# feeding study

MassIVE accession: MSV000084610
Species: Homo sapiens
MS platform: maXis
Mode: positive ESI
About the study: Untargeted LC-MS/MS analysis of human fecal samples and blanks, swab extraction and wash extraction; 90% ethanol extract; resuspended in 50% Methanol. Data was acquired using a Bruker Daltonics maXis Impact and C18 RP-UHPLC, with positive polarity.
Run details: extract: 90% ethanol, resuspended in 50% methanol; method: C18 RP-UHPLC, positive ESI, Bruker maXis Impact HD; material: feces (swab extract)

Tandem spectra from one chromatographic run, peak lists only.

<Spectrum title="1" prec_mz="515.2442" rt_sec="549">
<mzs>97.0640 123.0413 123.0808 137.0566 137.0958 139.0720 177.0897 181.0834 193.0824 195.0980 197.0765 209.0778 211.0946 223.0918 237.1075 251.1265 255.1189 267.1164 311.1415 325.1574 329.1577 513.2708</mzs>
<intensities>206 1000 225 350 214 213 217 596 347 383 220 385 198 300 566 295 301 424 210 210 187 278</intensities>
</Spectrum>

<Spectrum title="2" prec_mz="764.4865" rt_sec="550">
<mzs>123.0409 123.0799 137.0573 181.0830 197.0769 223.0905 237.1071 251.1247 255.1192 329.1552 357.2745 369.1850 403.1921 443.2220 459.2189 728.4744 761.4631 761.7938 762.1446 762.4897 762.8157 764.4839</mzs>
<intensities>85 54 63 61 41 39 47 39 54 68 42 38 62 40 44 57 54 61 84 70 49 1000</intensities>
</Spectrum>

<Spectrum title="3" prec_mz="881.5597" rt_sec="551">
<mzs>117.0900 123.0405 123.0796 131.0700 137.0568 175.1329 189.1122 195.0972 197.0788 209.0768 211.0939 253.1009 255.1183 311.1465 443.2217 517.2628 845.5421 846.0399 879.0568 879.4622 879.5565 881.5563</mzs>
<intensities>30 65 33 198 55 44 34 43 26 28 35 27 36 29 25 27 33 53 25 27 32 1000</intensities>
</Spectrum>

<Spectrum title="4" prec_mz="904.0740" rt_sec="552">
<mzs>99.0435 117.0904 131.0705 137.0579 175.1324 181.0831 183.0629 193.0822 195.0995 197.0783 209.0770 223.0932 253.1017 255.1173 267.1161 283.1091 311.1483 455.2205 459.2167 501.2598 867.5682 904.0685</mzs>
<intensities>29 38 95 38 34 42 33 34 28 33 48 51 46 33 50 31 31 31 33 27 46 1000</intensities>
</Spectrum>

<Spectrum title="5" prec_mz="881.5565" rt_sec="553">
<mzs>115.0752 117.0903 123.0418 131.0702 137.0569 157.1220 175.1330 181.0819 193.0844 195.0977 197.0751 209.0770 223.0905 237.1084 255.1166 267.1206 271.1131 845.5456 846.0470 879.4722 879.5658 881.5538</mzs>
<intensities>24 23 45 116 24 30 26 23 23 42 39 43 26 29 44 22 24 31 39 22 31 1000</intensities>
</Spectrum>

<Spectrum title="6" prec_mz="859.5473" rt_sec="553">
<mzs>117.0900 123.0410 131.0698 137.0546 157.1219 175.1327 181.0822 193.0815 195.1000 197.0773 209.0769 235.1314 237.1062 253.1069 255.1187 281.1335 443.2224 499.2469 823.5336 824.0414 824.5311 859.5418</mzs>
<intensities>53 89 174 37 30 35 30 34 36 54 38 30 27 27 41 27 35 33 62 50 32 1000</intensities>
</Spectrum>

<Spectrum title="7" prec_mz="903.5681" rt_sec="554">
<mzs>123.0401 123.0795 131.0696 137.0565 157.1223 175.1299 181.0828 195.0979 197.0783 209.0779 211.0913 237.1054 251.1228 255.1165 283.1130 295.1491 323.1429 411.1911 443.2242 469.2361 471.2140 903.5695</mzs>
<intensities>54 46 69 51 39 33 40 56 56 35 38 42 39 34 37 34 31 32 44 33 30 1000</intensities>
</Spectrum>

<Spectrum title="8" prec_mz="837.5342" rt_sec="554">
<mzs>117.0907 123.0408 131.0697 137.0564 157.1206 175.1316 181.0830 195.0984 197.0754 209.0753 223.0935 237.1055 255.1196 295.1503 311.1419 329.1564 425.2099 451.2225 459.2186 801.5208 802.0224 837.5292</mzs>
<intensities>44 97 126 60 33 45 46 48 47 43 30 28 47 37 28 44 28 27 31 45 55 1000</intensities>
</Spectrum>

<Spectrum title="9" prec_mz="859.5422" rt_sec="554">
<mzs>117.0913 123.0404 123.0809 131.0694 137.0554 153.0517 157.1204 175.1316 181.0826 193.0810 195.0986 197.0770 209.0766 211.0902 237.1080 251.1224 255.1192 443.2197 471.2154 823.5312 824.0352 859.5397</mzs>
<intensities>36 43 30 84 61 22 44 22 41 25 36 24 32 24 38 28 30 31 24 43 46 1000</intensities>
</Spectrum>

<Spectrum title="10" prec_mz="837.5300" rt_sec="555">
<mzs>117.0901 123.0411 123.0785 131.0695 137.0559 157.1205 175.1296 181.0825 195.0984 197.0753 209.0773 223.0931 237.1077 255.1171 271.1122 403.1924 415.1838 443.2182 459.2165 801.5254 802.0207 837.5260</mzs>
<intensities>56 59 30 136 43 41 26 52 35 61 61 38 35 34 26 37 29 29 34 52 40 1000</intensities>
</Spectrum>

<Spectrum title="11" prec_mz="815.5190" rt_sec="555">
<mzs>117.0897 123.0407 131.0694 137.0556 157.1202 181.0826 193.0809 197.0759 209.0777 223.0901 237.1077 251.1225 253.1022 255.1173 267.1166 385.1794 441.2080 443.2200 779.5054 780.0057 813.4094 815.5153</mzs>
<intensities>35 81 86 53 47 48 36 55 60 48 64 34 33 48 40 31 34 36 67 30 39 1000</intensities>
</Spectrum>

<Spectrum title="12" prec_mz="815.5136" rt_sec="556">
<mzs>117.0887 123.0398 131.0688 137.0543 181.0813 193.0829 195.0970 197.0742 209.0764 223.0899 237.1071 253.1373 255.1166 267.1167 311.1418 325.1567 381.1862 385.1766 779.5018 780.0043 813.3994 815.5099</mzs>
<intensities>31 80 85 64 53 29 39 32 58 31 40 31 48 34 30 32 28 29 68 47 35 1000</intensities>
</Spectrum>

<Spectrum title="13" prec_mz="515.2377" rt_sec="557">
<mzs>97.0641 121.0610 123.0399 123.0787 137.0561 179.0625 181.0807 183.0624 193.0824 195.0971 197.0759 209.0773 211.0890 223.0913 237.1061 251.0896 251.1229 255.1158 267.1169 271.1101 325.1589 513.2617</mzs>
<intensities>258 247 1000 353 455 221 776 257 209 577 554 363 308 232 482 212 228 525 338 220 220 217</intensities>
</Spectrum>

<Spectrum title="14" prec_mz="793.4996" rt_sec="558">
<mzs>117.0889 123.0398 131.0666 137.0535 157.1185 179.0637 181.0806 193.0798 195.0956 197.0756 209.0740 223.0901 237.1045 253.0981 255.1148 329.1526 403.1854 415.1869 461.2296 757.4967 757.9939 793.4955</mzs>
<intensities>47 50 56 46 32 30 42 33 38 50 43 29 35 33 60 30 35 53 34 35 35 1000</intensities>
</Spectrum>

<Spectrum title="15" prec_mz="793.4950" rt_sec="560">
<mzs>115.0718 123.0399 123.0786 131.0666 137.0542 181.0800 193.0793 195.0941 197.0743 211.0878 237.1052 255.1173 267.1124 295.1439 313.1546 329.1527 351.1693 403.1872 415.1841 757.4830 791.1613 793.4936</mzs>
<intensities>25 61 26 58 38 43 37 48 62 49 48 40 35 28 28 30 25 44 37 55 28 1000</intensities>
</Spectrum>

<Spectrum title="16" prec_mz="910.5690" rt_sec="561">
<mzs>103.0740 117.0882 123.0393 131.0677 137.0548 175.1280 181.0820 195.0964 197.0740 209.0771 211.0913 237.1074 251.1205 255.1175 457.2268 461.2281 874.5513 875.0593 875.5583 907.5475 908.5685 910.5649</mzs>
<intensities>28 52 60 144 29 37 35 51 39 29 27 33 28 45 27 30 63 56 32 32 30 1000</intensities>
</Spectrum>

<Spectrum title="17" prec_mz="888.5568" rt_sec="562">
<mzs>115.0732 117.0897 123.0386 131.0677 137.0562 175.1302 181.0791 189.1108 193.0804 193.1128 195.0980 197.0747 223.0906 237.1041 255.1170 267.1183 283.1101 471.2103 852.5514 853.0523 885.4374 888.5532</mzs>
<intensities>30 35 73 175 47 38 49 25 31 26 27 54 32 26 36 27 28 25 46 51 24 1000</intensities>
</Spectrum>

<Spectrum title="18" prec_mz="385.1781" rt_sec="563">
<mzs>97.0642 121.0606 123.0408 123.0785 137.0562 137.0941 139.0725 163.0702 179.0643 179.1024 181.0814 183.0608 195.0965 197.0744 223.0924 225.0676 237.1041 253.1323 255.1163 311.1398 383.1646 385.1753</mzs>
<intensities>120 161 665 296 258 180 178 123 201 227 237 609 157 337 117 115 242 137 1000 122 148 135</intensities>
</Spectrum>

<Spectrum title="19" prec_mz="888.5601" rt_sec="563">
<mzs>115.0735 123.0403 123.0811 131.0689 137.0574 139.0732 175.1305 181.0804 189.1101 197.0765 209.0745 211.0940 235.1284 237.1061 267.1185 309.1624 325.1561 455.2184 459.2148 852.5518 853.0549 888.5571</mzs>
<intensities>33 66 25 165 38 31 34 57 37 36 44 25 46 32 37 25 24 31 33 72 58 1000</intensities>
</Spectrum>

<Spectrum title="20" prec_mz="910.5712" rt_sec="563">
<mzs>117.0888 123.0387 123.0797 131.0687 137.0561 157.1213 175.1333 181.0825 193.0819 195.0963 197.0764 209.0760 237.1055 251.1579 255.1177 267.1163 311.1404 329.1534 874.5685 875.0591 908.5822 910.5699</mzs>
<intensities>46 53 28 102 41 31 26 27 34 41 50 29 34 29 38 45 29 36 30 36 29 1000</intensities>
</Spectrum>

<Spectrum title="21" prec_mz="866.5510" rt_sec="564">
<mzs>117.0900 123.0402 131.0687 137.0542 169.0826 175.1319 189.1081 195.0984 197.0759 209.0770 211.0921 237.1060 247.1511 255.1136 311.1395 397.1793 403.1879 475.2117 830.5362 831.0371 831.5435 866.5439</mzs>
<intensities>45 78 185 45 28 37 29 37 45 46 37 45 34 39 32 36 27 27 44 42 26 1000</intensities>
</Spectrum>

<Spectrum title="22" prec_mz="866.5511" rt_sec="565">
<mzs>103.0759 117.0913 123.0405 123.0789 131.0692 137.0577 179.1039 181.0824 195.0945 197.0758 209.0779 237.1077 251.1246 253.1018 255.1198 385.1796 387.1987 830.5436 831.0501 863.5434 864.5695 866.5483</mzs>
<intensities>27 45 59 42 97 26 35 34 35 52 41 29 43 37 40 27 28 36 29 29 30 1000</intensities>
</Spectrum>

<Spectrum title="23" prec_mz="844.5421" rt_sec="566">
<mzs>117.0893 123.0396 123.0798 131.0696 137.0565 181.0821 197.0777 209.0781 211.0934 223.0917 237.1085 253.1010 253.1405 255.1218 295.1513 309.1712 325.1598 415.1887 425.2130 808.5232 809.0339 844.5378</mzs>
<intensities>30 53 33 63 38 38 27 42 33 33 45 41 28 38 32 31 28 31 28 42 34 1000</intensities>
</Spectrum>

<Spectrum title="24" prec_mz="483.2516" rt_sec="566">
<mzs>109.1003 121.0616 123.0407 123.0799 123.1176 177.0886 181.0835 193.0828 195.0968 197.0779 209.0760 223.0926 237.1080 251.1271 255.1186 267.1182 277.1349 279.1217 295.1487 351.1742 481.2450 483.2546</mzs>
<intensities>391 262 1000 522 374 262 431 335 325 353 520 412 547 284 262 295 254 262 308 258 339 254</intensities>
</Spectrum>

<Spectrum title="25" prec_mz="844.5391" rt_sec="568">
<mzs>123.0405 123.0803 131.0694 137.0558 157.1223 181.0819 193.0816 195.0973 197.0772 209.0775 211.0938 223.0904 237.1054 253.1012 255.1168 267.1177 295.1488 387.1954 415.1967 443.2214 499.2514 844.5369</mzs>
<intensities>106 48 78 69 36 81 45 41 70 80 48 34 58 39 47 45 36 40 33 39 33 1000</intensities>
</Spectrum>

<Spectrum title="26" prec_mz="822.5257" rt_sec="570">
<mzs>123.0409 123.0801 131.0698 137.0570 157.1212 179.0657 181.0820 195.0984 197.0775 209.0767 211.0928 251.1240 255.1161 311.1418 329.1545 369.1808 401.1740 403.1876 443.2195 459.2162 787.0082 822.5232</mzs>
<intensities>78 44 53 76 50 36 42 48 59 51 55 51 48 46 45 46 35 36 52 49 36 1000</intensities>
</Spectrum>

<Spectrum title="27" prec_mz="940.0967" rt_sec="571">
<mzs>117.0886 123.0409 131.0690 175.1302 181.0826 193.1118 195.0972 197.0759 209.0780 211.0933 223.0930 237.1063 251.1197 255.1175 267.1180 459.2144 903.5823 904.0859 937.0988 937.4653 937.6003 940.0992</mzs>
<intensities>34 69 156 36 29 28 34 73 34 28 26 29 30 50 26 25 60 33 25 26 40 1000</intensities>
</Spectrum>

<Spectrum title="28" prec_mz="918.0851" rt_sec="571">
<mzs>103.0743 117.0902 123.0409 123.0796 131.0692 137.0567 175.1305 181.0834 189.1108 195.0974 197.0782 209.0771 211.0899 237.1073 253.1031 255.1180 459.2150 489.2245 501.2600 881.5674 882.0729 918.0833</mzs>
<intensities>40 67 69 34 185 44 44 61 31 44 63 32 30 33 35 32 39 29 33 43 36 1000</intensities>
</Spectrum>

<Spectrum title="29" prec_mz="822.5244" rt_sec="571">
<mzs>117.0905 123.0401 123.0789 131.0679 137.0566 181.0827 193.0816 197.0770 209.0771 237.1073 253.1023 255.1176 267.1147 309.1644 329.1530 385.1758 403.1911 415.1905 431.1864 443.2209 459.2156 822.5239</mzs>
<intensities>53 103 59 74 89 60 51 119 87 64 49 89 54 61 63 61 88 61 59 72 81 1000</intensities>
</Spectrum>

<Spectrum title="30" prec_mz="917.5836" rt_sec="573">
<mzs>113.0567 117.0894 123.0396 123.0794 131.0689 177.0857 181.0820 195.0949 197.0767 209.0761 223.0912 237.1067 247.1550 267.1178 269.1331 283.1126 443.2162 471.2143 881.5733 882.5691 915.5984 917.5805</mzs>
<intensities>30 52 64 29 140 36 72 35 55 54 33 53 29 29 29 29 31 30 37 36 34 1000</intensities>
</Spectrum>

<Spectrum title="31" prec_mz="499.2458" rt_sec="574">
<mzs>109.0999 123.0406 123.0788 137.0563 179.0655 179.1027 181.0816 193.0817 195.0942 197.0764 209.0751 223.0925 237.1068 239.0859 251.1200 253.1028 255.1170 267.1180 293.1331 295.1469 309.1639 325.1598</mzs>
<intensities>289 1000 362 438 303 409 872 447 309 329 355 518 542 271 296 446 585 279 254 438 246 268</intensities>
</Spectrum>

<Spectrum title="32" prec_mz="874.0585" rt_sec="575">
<mzs>115.0748 117.0898 123.0405 131.0692 137.0555 175.1307 181.0811 183.0618 189.1109 195.0982 197.0765 209.0765 211.0936 237.1068 251.1233 255.1171 269.1335 295.1508 443.2183 837.5459 838.0400 874.0556</mzs>
<intensities>32 58 93 124 58 33 62 34 33 40 50 51 56 41 36 54 46 44 50 73 53 1000</intensities>
</Spectrum>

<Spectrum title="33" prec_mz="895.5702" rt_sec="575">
<mzs>117.0906 123.0414 131.0686 137.0555 157.1219 179.0667 179.1040 181.0798 197.0765 209.0780 211.0934 223.0922 253.1028 267.1167 295.1473 311.1462 443.2195 461.2275 859.5590 860.0523 892.5714 895.5663</mzs>
<intensities>34 34 109 45 35 27 29 52 76 67 27 36 42 32 31 33 49 30 36 28 30 1000</intensities>
</Spectrum>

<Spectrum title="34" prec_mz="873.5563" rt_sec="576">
<mzs>117.0895 123.0407 131.0687 137.0567 157.1209 181.0808 193.0824 197.0762 209.0759 211.0910 223.0909 237.1070 255.1167 311.1420 337.1575 369.1831 443.2162 455.2231 837.5430 838.0483 871.4175 873.5536</mzs>
<intensities>47 55 83 48 33 49 26 53 47 28 35 39 37 36 25 34 31 36 47 45 37 1000</intensities>
</Spectrum>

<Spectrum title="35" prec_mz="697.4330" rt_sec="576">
<mzs>97.0629 117.0896 123.0413 131.0684 137.0561 179.1038 181.0811 193.0809 195.0962 197.0761 209.0768 211.0930 223.0905 237.1078 329.1536 381.1828 673.4255 673.7606 674.0945 674.4249 695.4176 697.4303</mzs>
<intensities>84 122 156 226 128 71 130 79 87 91 144 94 80 105 92 69 145 202 112 75 78 1000</intensities>
</Spectrum>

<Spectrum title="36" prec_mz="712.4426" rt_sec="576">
<mzs>115.0743 123.0400 131.0686 137.0540 177.0868 179.0655 181.0806 193.0815 195.0961 197.0771 209.0778 223.0897 237.1065 255.1192 267.1178 329.1528 381.1819 397.1787 403.1915 688.0956 688.4368 712.4412</mzs>
<intensities>70 191 134 85 77 74 123 102 90 77 113 94 114 117 84 85 86 79 76 149 132 1000</intensities>
</Spectrum>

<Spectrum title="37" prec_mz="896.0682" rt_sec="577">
<mzs>115.0741 123.0408 123.0794 131.0686 137.0570 157.1203 177.0849 181.0820 195.0980 197.0779 209.0767 211.0911 253.0996 255.1149 403.1903 441.2026 443.2177 461.2251 499.2448 893.4780 893.5750 896.0667</mzs>
<intensities>39 83 47 75 38 50 37 43 59 65 53 49 40 53 49 37 48 48 48 46 38 1000</intensities>
</Spectrum>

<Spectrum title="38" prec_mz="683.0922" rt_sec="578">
<mzs>117.0890 123.0399 123.0775 131.0690 175.1300 181.0804 195.0955 197.0759 209.0764 223.0921 237.1058 255.1162 295.1474 323.1425 329.1511 351.1706 381.1831 397.1771 658.7480 659.0897 659.4175 683.0878</mzs>
<intensities>63 174 71 139 71 118 65 100 154 71 84 97 101 68 84 67 80 77 183 167 76 1000</intensities>
</Spectrum>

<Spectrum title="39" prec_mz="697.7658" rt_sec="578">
<mzs>123.0397 131.0679 137.0545 181.0819 195.0979 197.0769 209.0760 223.0910 237.1045 251.1221 253.1029 255.1176 267.1143 309.1281 329.1545 353.1518 381.1835 397.1769 673.4214 673.7555 674.0933 697.7649</mzs>
<intensities>266 204 141 130 99 149 197 97 81 99 114 129 91 89 100 117 115 96 153 195 93 1000</intensities>
</Spectrum>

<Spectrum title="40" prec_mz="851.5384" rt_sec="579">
<mzs>123.0400 123.0782 131.0679 137.0558 157.1203 181.0809 193.0799 195.0966 197.0760 209.0758 211.0914 237.1086 329.1525 403.1904 425.2026 443.2202 459.2084 815.5295 816.0288 849.5419 849.8640 851.5383</mzs>
<intensities>89 42 73 47 32 44 34 69 50 40 31 36 31 40 34 36 36 40 36 59 46 1000</intensities>
</Spectrum>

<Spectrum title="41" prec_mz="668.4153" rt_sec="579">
<mzs>117.0894 123.0393 123.0786 131.0694 137.0564 179.0645 181.0801 195.0951 197.0751 209.0752 221.1131 237.1071 255.1149 267.1161 311.1401 323.1421 329.1525 351.1743 644.0751 644.4058 644.7366 668.4109</mzs>
<intensities>84 197 73 148 140 82 133 69 99 92 67 125 74 82 92 70 112 82 128 145 126 1000</intensities>
</Spectrum>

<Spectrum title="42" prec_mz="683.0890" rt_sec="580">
<mzs>123.0395 123.0788 131.0685 137.0549 181.0796 195.0955 197.0754 209.0739 211.0897 235.1263 237.1045 253.1020 255.1174 323.1392 329.1512 341.1462 381.1785 658.7441 659.0832 659.4150 681.3194 683.0870</mzs>
<intensities>192 90 128 172 123 145 131 120 88 86 158 119 115 94 124 85 92 142 164 138 86 1000</intensities>
</Spectrum>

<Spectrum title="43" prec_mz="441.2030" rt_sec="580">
<mzs>109.0995 121.0621 123.0398 123.0783 137.0545 139.0727 177.0867 179.0654 179.1015 181.0802 193.0799 195.0956 197.0763 209.0760 223.0903 235.1264 237.1072 251.1227 253.1400 255.1161 267.1187 439.2229</mzs>
<intensities>194 209 1000 379 301 270 206 307 223 386 204 316 448 505 230 219 535 294 179 542 262 230</intensities>
</Spectrum>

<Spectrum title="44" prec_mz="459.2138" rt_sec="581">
<mzs>97.0647 109.0642 109.0998 121.0632 121.0985 123.0402 123.0788 137.0556 165.0509 179.0642 181.0814 183.0598 193.0800 195.0965 197.0750 209.0773 237.1082 255.1164 269.1320 313.1556 325.1564 457.2333</mzs>
<intensities>163 162 192 237 178 1000 308 364 156 214 385 333 159 242 358 215 232 693 321 153 237 179</intensities>
</Spectrum>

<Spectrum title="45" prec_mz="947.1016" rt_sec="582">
<mzs>103.0738 117.0897 123.0408 123.0790 131.0688 137.0556 181.0799 195.0967 197.0742 211.0894 237.1072 253.1018 255.1174 267.1168 329.1505 431.1882 473.2292 513.2572 910.5983 911.0855 945.4511 947.0998</mzs>
<intensities>28 49 53 39 150 45 45 28 39 37 46 32 42 32 39 33 29 27 29 35 30 1000</intensities>
</Spectrum>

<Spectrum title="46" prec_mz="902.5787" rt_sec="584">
<mzs>117.0906 123.0402 123.0793 131.0690 137.0564 181.0807 195.0963 197.0773 211.0923 223.0918 235.1282 237.1082 251.1215 253.1024 255.1187 309.1641 415.1886 443.2258 483.2520 866.5693 867.0710 902.5792</mzs>
<intensities>47 66 30 113 52 29 36 40 29 43 27 51 37 42 37 32 34 40 36 32 51 1000</intensities>
</Spectrum>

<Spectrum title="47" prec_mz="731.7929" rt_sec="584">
<mzs>97.0643 117.0899 123.0407 131.0690 137.0556 181.0824 195.0973 197.0755 209.0770 223.0921 237.1078 251.1259 255.1171 313.1592 329.1530 369.1841 385.1785 415.1893 707.4490 707.7866 708.1232 731.7887</mzs>
<intensities>81 104 275 184 124 122 110 88 126 84 107 114 138 81 80 94 87 86 171 178 133 1000</intensities>
</Spectrum>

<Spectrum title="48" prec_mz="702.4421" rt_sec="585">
<mzs>117.0900 123.0404 123.0791 131.0694 137.0558 175.1324 181.0815 195.0970 197.0761 209.0769 223.0912 253.1016 255.1190 329.1544 341.1490 385.1773 387.1929 397.1790 678.0945 678.4304 678.7646 702.4402</mzs>
<intensities>86 132 65 155 88 74 93 114 62 99 61 67 100 126 83 90 71 65 146 152 95 1000</intensities>
</Spectrum>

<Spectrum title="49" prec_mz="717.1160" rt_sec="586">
<mzs>117.0898 123.0403 131.0690 137.0557 175.1308 177.0883 181.0820 193.0821 195.0999 197.0762 209.0771 211.0922 237.1063 255.1167 295.1483 329.1535 403.1888 692.7706 693.1110 693.4449 715.5431 717.1146</mzs>
<intensities>79 121 182 96 71 64 80 58 62 120 90 59 62 80 76 59 73 173 165 110 66 1000</intensities>
</Spectrum>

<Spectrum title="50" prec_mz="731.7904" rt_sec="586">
<mzs>117.0902 123.0412 131.0695 137.0551 181.0826 195.0983 197.0777 209.0776 211.0941 237.1077 255.1192 283.1137 329.1551 385.1806 387.1937 399.1944 403.1937 707.4460 707.7823 708.1213 729.5268 731.7907</mzs>
<intensities>130 264 190 190 167 153 194 132 115 107 209 103 158 147 110 117 126 168 199 120 115 1000</intensities>
</Spectrum>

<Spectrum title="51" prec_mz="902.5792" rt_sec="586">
<mzs>99.0803 115.0746 117.0910 123.0407 123.0812 131.0689 137.0551 157.1216 179.1030 195.0980 197.0758 209.0787 211.0909 223.0927 255.1187 295.1470 385.1789 403.1885 443.2186 455.2215 511.2448 902.5792</mzs>
<intensities>38 37 49 102 51 77 36 65 45 55 77 56 49 44 38 44 37 34 39 39 34 1000</intensities>
</Spectrum>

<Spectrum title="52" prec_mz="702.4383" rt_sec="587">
<mzs>117.0898 123.0407 131.0686 137.0564 175.1305 181.0823 183.0607 195.0963 197.0745 209.0765 211.0924 223.0901 237.1086 255.1165 267.1171 329.1531 369.1844 385.1796 678.0959 678.4303 678.7660 702.4364</mzs>
<intensities>70 175 228 75 68 92 74 75 144 143 68 74 71 146 68 135 74 105 190 147 82 1000</intensities>
</Spectrum>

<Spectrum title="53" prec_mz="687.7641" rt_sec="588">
<mzs>123.0409 123.0785 131.0687 137.0560 181.0815 193.0802 195.0969 197.0745 209.0762 223.0929 253.1028 255.1150 267.1170 329.1534 341.1503 369.1829 381.1856 385.1799 663.4199 663.7566 664.0881 687.7627</mzs>
<intensities>181 105 218 124 118 89 118 87 113 83 74 94 89 235 100 95 78 83 186 137 141 1000</intensities>
</Spectrum>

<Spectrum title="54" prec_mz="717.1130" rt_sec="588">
<mzs>123.0402 123.0780 131.0681 137.0558 181.0823 193.0823 195.0966 197.0765 209.0758 211.0928 223.0909 237.1048 255.1189 323.1432 329.1520 341.1516 397.1798 399.1919 693.1069 693.4402 715.5382 717.1107</mzs>
<intensities>242 110 166 185 109 86 100 152 160 112 92 117 138 89 201 154 92 94 108 91 121 1000</intensities>
</Spectrum>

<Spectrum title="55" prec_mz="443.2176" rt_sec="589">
<mzs>97.0640 123.0397 123.0787 137.0559 137.0942 139.0736 165.0890 177.0873 179.0646 179.1039 181.0821 183.0602 193.0823 195.0964 197.0751 209.0739 235.1261 237.1052 237.1455 251.1209 255.1167 443.2180</mzs>
<intensities>205 1000 597 279 210 205 256 212 246 232 483 503 212 283 514 552 321 515 244 310 430 323</intensities>
</Spectrum>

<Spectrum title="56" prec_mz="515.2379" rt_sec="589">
<mzs>97.0637 123.0392 123.0794 137.0556 139.0725 179.0653 181.0812 193.0794 195.0946 197.0771 209.0749 211.0924 223.0914 237.1069 255.1173 256.2613 267.1165 283.2591 325.1578 512.4968 513.2631 513.4000</mzs>
<intensities>459 1000 327 754 312 284 718 329 582 595 394 311 393 446 705 450 367 415 403 318 355 496</intensities>
</Spectrum>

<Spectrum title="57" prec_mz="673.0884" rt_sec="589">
<mzs>123.0395 123.0784 131.0689 137.0545 179.1037 181.0810 195.0948 197.0755 209.0761 223.0911 255.1170 295.1481 311.1413 329.1511 341.1481 353.1509 369.1811 648.7465 649.0777 649.4119 671.5111 673.0841</mzs>
<intensities>235 97 125 101 73 104 123 118 128 88 157 99 81 288 78 73 113 179 171 87 78 1000</intensities>
</Spectrum>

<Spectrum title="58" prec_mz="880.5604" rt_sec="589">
<mzs>97.0633 117.0884 123.0389 131.0689 137.0546 157.1188 181.0802 195.0979 197.0748 209.0736 223.0910 237.1088 255.1177 267.1187 311.1424 425.2093 441.2100 443.2181 459.2150 878.2136 878.5445 880.5574</mzs>
<intensities>49 46 100 128 55 44 103 63 91 58 90 80 63 59 48 43 43 70 61 51 46 1000</intensities>
</Spectrum>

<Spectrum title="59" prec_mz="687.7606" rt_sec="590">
<mzs>117.0888 123.0394 131.0688 137.0556 179.0650 181.0809 193.0793 195.0957 197.0753 209.0762 237.1068 253.1017 255.1153 295.1448 329.1519 341.1524 369.1827 381.1821 385.1756 663.7550 685.5221 687.7599</mzs>
<intensities>106 231 132 166 95 164 101 123 168 129 113 123 158 112 212 113 126 86 129 107 81 1000</intensities>
</Spectrum>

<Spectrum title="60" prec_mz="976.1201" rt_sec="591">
<mzs>123.0397 123.0795 131.0688 137.0567 139.0717 175.1303 181.0796 197.0735 209.0769 211.0895 223.0926 237.1060 253.1020 255.1179 271.1126 295.1462 311.1477 489.2224 499.2517 939.6069 973.6450 976.1180</mzs>
<intensities>62 39 159 41 26 30 27 28 41 28 39 48 27 27 42 33 25 25 30 34 24 1000</intensities>
</Spectrum>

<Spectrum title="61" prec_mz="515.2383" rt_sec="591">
<mzs>101.0595 123.0396 123.0783 137.0548 137.0938 139.0732 179.1022 181.0816 183.0606 193.0804 195.0979 197.0770 209.0764 237.1081 251.1217 255.1171 256.2569 267.1167 269.1312 295.1481 311.1401 513.2544</mzs>
<intensities>320 1000 564 562 358 337 326 950 449 400 481 706 688 534 398 419 350 488 371 333 347 408</intensities>
</Spectrum>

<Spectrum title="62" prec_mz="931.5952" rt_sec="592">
<mzs>117.0900 123.0418 123.0789 131.0682 137.0563 181.0808 193.1117 195.0986 197.0770 209.0775 211.0896 237.1050 251.1209 255.1180 311.1447 329.1526 369.1837 455.2192 477.2200 896.0912 929.4578 931.5930</mzs>
<intensities>36 45 42 135 48 48 28 54 46 63 47 51 34 31 41 39 28 29 29 68 30 1000</intensities>
</Spectrum>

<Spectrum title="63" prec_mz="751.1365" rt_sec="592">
<mzs>117.0894 123.0400 131.0689 137.0553 175.1313 179.0644 179.1036 181.0802 195.0962 197.0771 209.0760 211.0914 223.0902 255.1178 267.1184 329.1541 387.1938 443.2177 726.7923 727.1221 727.4606 751.1332</mzs>
<intensities>122 140 154 57 97 51 51 93 63 106 90 56 68 114 62 74 64 50 87 177 134 1000</intensities>
</Spectrum>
